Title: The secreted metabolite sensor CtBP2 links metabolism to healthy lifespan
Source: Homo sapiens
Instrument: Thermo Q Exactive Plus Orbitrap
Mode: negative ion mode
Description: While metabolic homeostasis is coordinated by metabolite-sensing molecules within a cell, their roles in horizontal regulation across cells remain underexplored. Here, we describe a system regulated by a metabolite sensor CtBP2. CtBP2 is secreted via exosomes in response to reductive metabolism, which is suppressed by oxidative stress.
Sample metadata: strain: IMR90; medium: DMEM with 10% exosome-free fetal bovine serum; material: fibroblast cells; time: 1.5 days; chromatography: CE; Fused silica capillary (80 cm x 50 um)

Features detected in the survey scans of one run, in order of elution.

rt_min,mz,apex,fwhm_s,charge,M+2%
10.08,138.675,6.5e3,6,-,-
10.08,625.935,5.5e3,4,-,-
10.09,955.441,4.7e4,2,1,-
10.09,506.010,4.1e4,3,-,-
10.09,625.946,2.5e4,9,-,-
10.09,312.463,1.1e4,3,-,-
10.09,77.996,9.3e3,2,-,-
10.09,565.961,8.8e3,8,-,-
10.09,244.985,6.1e3,24,-,-
10.09,701.941,2.2e5,11,1,5
10.09,181.072,1.2e4,24,-,-
10.10,799.918,4.6e4,3,-,-
10.10,750.930,1.8e4,4,-,-
10.10,75.561,1.7e4,5,-,-
10.10,897.896,9.6e3,3,-,-
10.11,108.996,4.1e4,7,-,-
10.11,141.017,1.4e4,26,-,-
10.12,76.970,1.8e4,6,-,-
10.14,305.045,4.3e4,5,1,-
10.15,199.001,7.9e3,4,-,-
10.15,500.998,7.5e3,4,-,-
10.15,403.021,5.6e3,4,-,-
10.16,94.980,5.2e4,3,-,-
10.19,194.946,2.6e5,22,-,-
10.19,292.923,1.4e5,21,-,-
10.19,412.882,7.7e3,15,-,-
10.20,108.996,3.4e4,3,-,-
10.20,610.799,3.0e4,15,-,-
10.20,432.856,1.1e4,15,-,-
10.20,510.858,6.5e3,15,-,-
10.20,352.890,5.6e3,15,-,-
10.21,254.913,6.4e3,13,-,-
10.22,76.970,1.7e4,3,-,-
10.22,334.879,1.6e4,15,-,-
10.22,216.928,1.0e4,20,-,-
10.22,133.992,5.5e3,4,-,-
10.22,512.822,2.4e4,15,-,-
10.22,80.963,5.7e3,6,-,-
10.22,154.947,5.7e3,21,-,-
10.23,94.980,4.9e4,16,-,-
